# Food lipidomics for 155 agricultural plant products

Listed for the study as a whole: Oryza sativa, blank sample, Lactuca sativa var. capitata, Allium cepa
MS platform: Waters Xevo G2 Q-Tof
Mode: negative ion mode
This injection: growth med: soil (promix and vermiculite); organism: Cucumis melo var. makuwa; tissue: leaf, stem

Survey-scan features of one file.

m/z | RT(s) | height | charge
732.520 | 208 | 2.7e2 | -
747.511 | 208 | 6.2e2 | -
695.462 | 208 | 3.6e2 | -
136.052 | 208 | 3.3e2 | -
715.457 | 208 | 2.4e2 | -
730.262 | 208 | 2.3e2 | -
996.568 | 208 | 2.1e2 | -
767.474 | 209 | 6.2e2 | -
768.481 | 210 | 7.1e2 | -
796.514 | 210 | 4.2e2 | 1
1011.572 | 210 | 2.2e2 | -
813.499 | 212 | 2.8e2 | -
974.554 | 218 | 5.2e2 | -
947.576 | 218 | 4.4e2 | -
808.510 | 220 | 6.1e2 | -
1478.978 | 220 | 6.0e2 | -
669.453 | 220 | 5.8e2 | -
693.476 | 220 | 4.5e2 | -
784.515 | 220 | 3.4e2 | -
1452.948 | 221 | 3.9e2 | -
485.277 | 223 | 2.0e2 | -
711.481 | 224 | 5.4e2 | -
812.508 | 226 | 7.2e2 | -
981.494 | 226 | 5.5e2 | -
839.527 | 226 | 5.5e2 | -
764.531 | 226 | 4.1e2 | -
786.531 | 228 | 5.7e2 | -
834.390 | 228 | 3.5e2 | -
1011.603 | 230 | 2.6e2 | -
1473.023 | 234 | 5.4e2 | -
109.038 | 236 | 5.5e2 | -
1475.017 | 236 | 3.0e2 | -
889.378 | 236 | 2.4e2 | -
821.425 | 238 | 5.9e2 | -
1479.053 | 238 | 5.2e2 | -
1578.091 | 240 | 7.4e2 | -
1522.046 | 240 | 5.3e2 | -
1461.004 | 242 | 6.8e2 | -
1504.072 | 242 | 3.6e2 | -
701.507 | 242 | 2.3e2 | -
915.604 | 244 | 4.2e2 | -
299.201 | 244 | 3.0e2 | -
916.622 | 246 | 6.5e2 | -
100.936 | 246 | 4.8e2 | -
766.536 | 246 | 3.6e2 | -
320.718 | 246 | 3.5e2 | -
758.490 | 246 | 3.0e2 | -
322.709 | 246 | 2.7e2 | -
671.460 | 246 | 2.4e2 | -
759.514 | 247 | 5.4e2 | -
1584.120 | 248 | 4.0e2 | -
1579.088 | 248 | 3.8e2 | 1
726.510 | 249 | 3.0e2 | -
134.032 | 249 | 2.4e2 | -
791.527 | 250 | 3.8e2 | -
1505.057 | 252 | 6.5e2 | -
137.010 | 252 | 3.2e2 | -
743.555 | 253 | 6.4e2 | -
1495.071 | 253 | 5.5e2 | -
1506.089 | 253 | 4.8e2 | -
728.520 | 253 | 3.3e2 | -
939.623 | 255 | 4.2e2 | -
1582.111 | 255 | 3.1e2 | -
144.877 | 255 | 2.1e2 | -
1498.077 | 256 | 5.8e2 | -
1499.098 | 256 | 4.4e2 | -
1507.081 | 259 | 7.3e2 | -
794.529 | 259 | 2.9e2 | -
123.057 | 259 | 2.8e2 | -
818.546 | 260 | 7.6e2 | -
866.572 | 260 | 7.3e2 | -
820.549 | 260 | 5.8e2 | -
983.493 | 260 | 5.4e2 | -
182.839 | 260 | 3.3e2 | -
158.977 | 263 | 6.3e2 | -
845.570 | 263 | 5.9e2 | -
670.461 | 263 | 3.4e2 | -
728.524 | 264 | 7.4e2 | -
1524.087 | 264 | 6.5e2 | 1
791.531 | 265 | 7.8e2 | -
837.575 | 265 | 7.0e2 | -
783.543 | 265 | 3.8e2 | -
1588.117 | 265 | 2.3e2 | -
100.935 | 266 | 5.1e2 | -
1053.434 | 269 | 5.9e2 | -
983.512 | 269 | 4.8e2 | 1
1023.528 | 269 | 3.2e2 | -
933.486 | 270 | 7.2e2 | -
1006.519 | 270 | 4.6e2 | -
997.527 | 270 | 4.4e2 | -
1088.356 | 270 | 3.1e2 | -
1010.525 | 270 | 3.0e2 | -
199.807 | 271 | 7.1e2 | -
1045.524 | 271 | 4.8e2 | -
1070.543 | 271 | 4.8e2 | -
1000.521 | 271 | 4.5e2 | -
1059.554 | 271 | 4.2e2 | -
1029.521 | 271 | 4.0e2 | 1
1009.534 | 271 | 3.6e2 | -
1051.439 | 272 | 7.4e2 | -
